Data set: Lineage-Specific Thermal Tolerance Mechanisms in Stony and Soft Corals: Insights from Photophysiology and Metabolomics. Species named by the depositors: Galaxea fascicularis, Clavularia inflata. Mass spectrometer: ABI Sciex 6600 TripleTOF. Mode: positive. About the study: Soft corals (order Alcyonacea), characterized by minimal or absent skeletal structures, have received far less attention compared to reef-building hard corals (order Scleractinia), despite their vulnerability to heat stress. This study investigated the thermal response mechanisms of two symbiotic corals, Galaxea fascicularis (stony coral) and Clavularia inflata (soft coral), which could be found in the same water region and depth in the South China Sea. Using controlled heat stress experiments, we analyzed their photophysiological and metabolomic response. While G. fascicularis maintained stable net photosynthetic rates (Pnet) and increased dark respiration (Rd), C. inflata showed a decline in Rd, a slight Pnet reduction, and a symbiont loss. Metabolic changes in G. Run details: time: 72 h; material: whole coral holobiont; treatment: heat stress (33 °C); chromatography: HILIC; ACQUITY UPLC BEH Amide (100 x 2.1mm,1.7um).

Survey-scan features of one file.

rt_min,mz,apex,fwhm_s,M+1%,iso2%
5.77,189.123,1.9e6,3,-,-
5.77,292.139,1.5e6,3,-,-
5.78,133.099,6.9e6,2,-,-
5.78,182.117,4.4e6,4,-,-
5.78,196.097,2.1e6,5,-,-
5.80,103.039,8.5e6,2,-,-
5.80,278.952,3.6e6,17,-,-
5.80,160.902,3.2e6,18,-,-
5.80,294.929,1.2e6,14,-,-
5.81,170.058,1.2e7,3,-,-
5.81,133.099,1.0e7,3,-,-
5.81,102.091,9.6e6,2,-,-
5.81,179.074,5.2e6,4,-,-
5.81,117.055,3.4e6,5,-,-
5.81,190.144,1.7e6,4,-,-
5.81,280.950,1.1e6,13,-,-
5.81,378.927,8.9e5,15,-,-
5.82,132.093,4.4e6,6,-,-
5.82,132.112,3.5e6,4,-,-
5.82,133.108,3.4e6,5,-,-
5.82,200.068,1.8e6,3,-,-
5.83,360.956,8.5e5,5,-,-
5.84,163.110,9.8e6,4,-,-
5.84,85.028,7.7e6,5,-,-
5.84,170.118,2.2e6,5,-,-
5.84,134.060,2.0e6,3,-,-
5.85,107.073,3.9e6,5,-,-
5.86,191.074,2.8e6,3,-,-
5.88,209.092,4.7e6,3,-,-
5.88,130.098,2.5e6,9,-,-
5.88,137.071,2.5e6,3,-,-
5.88,126.022,1.1e6,22,-,-
5.88,116.107,1.0e6,15,-,-
5.89,184.084,6.6e6,4,-,-
5.89,227.102,5.9e6,4,-,-
5.89,199.108,5.0e6,5,-,-
5.89,185.092,4.9e6,5,-,-
5.89,197.092,4.3e6,4,-,-
5.89,267.095,4.0e6,3,-,-
5.89,183.077,3.8e6,4,-,-
5.89,163.087,2.6e6,5,-,-
5.89,199.071,2.5e6,5,-,-
5.89,215.139,2.3e6,3,-,-
5.89,200.116,2.1e6,4,-,-
5.89,143.036,1.5e6,17,-,-
5.89,153.077,1.4e6,9,-,-
5.89,94.065,1.1e6,11,-,-
5.91,161.063,6.5e6,4,-,-
5.91,95.060,3.2e6,18,-,-
5.91,274.122,2.9e6,3,-,-
5.91,217.118,2.0e6,5,-,-
5.91,110.060,1.0e6,14,-,-
5.92,160.133,3.3e6,3,-,-
5.92,195.076,3.1e6,3,-,-
5.92,149.082,2.8e6,18,-,-
5.92,190.119,1.2e6,17,-,-
5.93,245.185,6.5e6,4,-,-
5.93,193.120,2.5e6,15,-,-
5.93,111.092,1.3e6,13,-,-
5.93,152.082,1.2e6,13,-,-
5.93,73.076,1.1e6,15,-,-
5.94,126.077,7.9e6,6,-,-
5.94,118.086,7.9e6,13,-,-
5.94,142.035,7.0e6,22,-,-
5.94,171.113,2.7e6,3,-,-
5.94,113.071,2.6e6,15,-,-
5.94,96.044,1.6e6,18,-,-
5.94,273.156,1.4e6,5,-,-
5.94,102.066,1.1e6,11,-,-
5.94,130.050,1.1e6,3,-,-
5.94,160.902,1.0e6,5,-,-
5.95,83.060,7.9e6,12,-,-
5.95,99.055,6.2e6,22,-,-
5.95,413.173,5.3e6,3,23,-
5.95,125.071,3.0e6,18,-,-
5.95,315.195,2.3e6,5,-,-
5.95,160.104,1.9e6,8,-,-
5.95,217.154,1.5e6,3,-,-
5.95,137.082,1.3e6,13,-,-
5.95,562.374,1.1e6,7,-,-
5.95,502.743,9.5e5,7,-,-
5.95,180.077,8.6e5,11,-,-
5.95,160.046,8.5e5,9,-,-
5.95,213.113,8.0e5,8,-,-
5.96,297.185,6.6e6,4,23,-
5.96,100.051,4.6e6,14,-,-
5.96,76.076,3.9e6,7,-,-
5.96,87.055,3.5e6,18,-,-
5.96,214.144,3.2e6,7,-,-
5.96,136.087,2.1e6,12,-,-
5.96,144.982,2.0e6,72,-,-
5.96,299.201,1.8e6,4,-,-
5.96,126.066,1.7e6,11,-,-
5.96,192.138,1.6e6,11,-,-
5.96,101.035,1.1e6,14,-,-
5.96,419.254,1.1e6,4,-,-
5.96,130.061,8.8e5,10,-,-
5.97,174.076,8.1e6,3,-,-
5.97,132.066,4.3e6,11,-,-
5.97,128.071,4.1e6,11,-,-
5.97,111.067,3.7e6,30,-,-
5.97,111.055,3.4e6,12,-,-
5.97,135.067,2.8e6,12,-,-
5.97,154.084,1.8e6,19,-,-
5.97,127.073,1.6e6,13,-,-
5.97,136.062,1.2e6,10,-,-
5.97,140.082,1.2e6,9,-,-
5.97,174.103,1.0e6,12,-,-
5.97,112.076,1.0e6,12,-,-
5.97,165.114,8.8e5,11,-,-
5.97,160.061,8.8e5,7,-,-
5.98,84.056,4.0e6,18,-,-
5.98,131.129,3.5e6,18,-,-
5.98,159.113,3.1e6,10,-,-
5.98,121.089,2.4e6,3,-,-
5.98,182.081,1.7e6,3,-,-
5.98,166.052,1.4e6,11,-,-
5.98,112.051,1.4e6,10,-,-
5.98,144.033,1.2e6,9,-,-
5.98,154.061,1.0e6,10,-,-
5.98,144.066,1.0e6,8,-,-
5.98,81.045,9.3e5,12,-,-
5.98,214.109,9.2e5,7,-,-
5.98,172.087,9.1e5,10,-,-
5.98,212.093,9.0e5,9,-,-
5.98,228.145,8.5e5,5,-,-
5.98,103.087,8.4e5,5,-,-
5.99,365.106,6.4e6,3,14,-
5.99,171.076,5.9e6,14,-,-
5.99,381.080,5.8e6,3,17,-
5.99,134.071,2.7e6,14,-,-
5.99,130.086,1.8e6,7,-,-
5.99,181.100,1.8e6,3,-,-
5.99,90.055,1.7e6,4,-,-
5.99,85.076,1.6e6,14,-,-
5.99,185.082,1.4e6,12,-,-
5.99,84.081,1.2e6,9,-,-
5.99,173.092,1.1e6,4,-,-
5.99,191.074,9.5e5,3,-,-
5.99,425.114,8.6e5,3,-,-
6.00,82.065,5.2e6,9,-,-
6.00,190.144,4.4e6,7,-,-
6.00,108.056,3.5e6,9,-,-
6.00,188.128,2.0e6,16,-,-
6.00,112.087,1.8e6,16,-,-
6.00,164.093,1.7e6,12,-,-
6.00,189.113,9.8e5,11,-,-
6.00,176.118,7.9e5,10,-,-
6.02,194.127,3.9e6,16,-,-
6.02,192.133,3.8e6,13,-,-
6.02,192.112,3.8e6,15,-,-
6.02,163.071,3.3e6,4,-,-
6.02,120.056,2.5e6,13,-,-
6.02,150.078,1.9e6,15,-,-
6.02,173.082,1.8e6,12,-,-
6.02,187.098,1.3e6,16,-,-
6.02,116.046,1.2e6,11,-,-
6.02,114.103,1.1e6,9,-,-
6.02,180.087,1.1e6,5,-,-
6.02,176.082,1.0e6,8,-,-
6.02,213.123,8.5e5,7,-,-
6.02,145.061,7.8e5,8,-,-
6.03,83.060,8.3e6,8,-,-
6.03,98.071,7.5e6,27,-,-
6.03,99.055,6.8e6,9,-,-
6.03,275.124,4.3e6,4,-,-
6.03,96.056,4.2e6,19,-,-
6.03,359.181,3.1e6,4,18,-
6.03,99.067,1.9e6,13,-,-
6.03,114.066,1.7e6,9,-,-
6.03,303.191,1.7e6,3,-,-
6.03,85.051,1.6e6,11,-,-
6.03,123.067,1.4e6,13,-,-
6.03,235.129,1.2e6,5,-,-
6.03,178.109,1.1e6,11,-,-
6.03,179.093,1.0e6,8,-,-
6.03,139.061,8.3e5,13,-,-
6.03,406.207,8.0e5,3,-,-
6.04,112.062,4.3e6,13,-,-
6.04,116.071,1.7e6,10,-,-
6.04,100.112,1.6e6,9,-,-
6.04,91.050,1.5e6,9,-,-
6.04,175.108,1.3e6,3,-,-
6.04,115.050,1.3e6,11,-,-
6.04,151.035,1.2e6,8,-,-
6.04,204.087,1.2e6,7,-,-
6.04,159.067,1.1e6,12,-,-
6.04,201.088,1.0e6,9,-,-
6.05,177.087,8.5e6,4,-,-
6.05,117.066,4.2e6,5,-,-
6.05,108.056,3.9e6,5,-,-
6.05,186.112,3.4e6,4,-,-
6.05,176.092,2.5e6,16,-,-
6.05,85.040,2.0e6,16,-,-
6.05,216.123,1.0e6,7,-,-
6.05,127.087,1.0e6,17,-,-
6.05,158.071,9.4e5,13,-,-
6.05,150.103,7.8e5,7,-,-
6.06,170.118,5.4e6,4,-,-
6.06,204.123,3.1e6,4,-,-
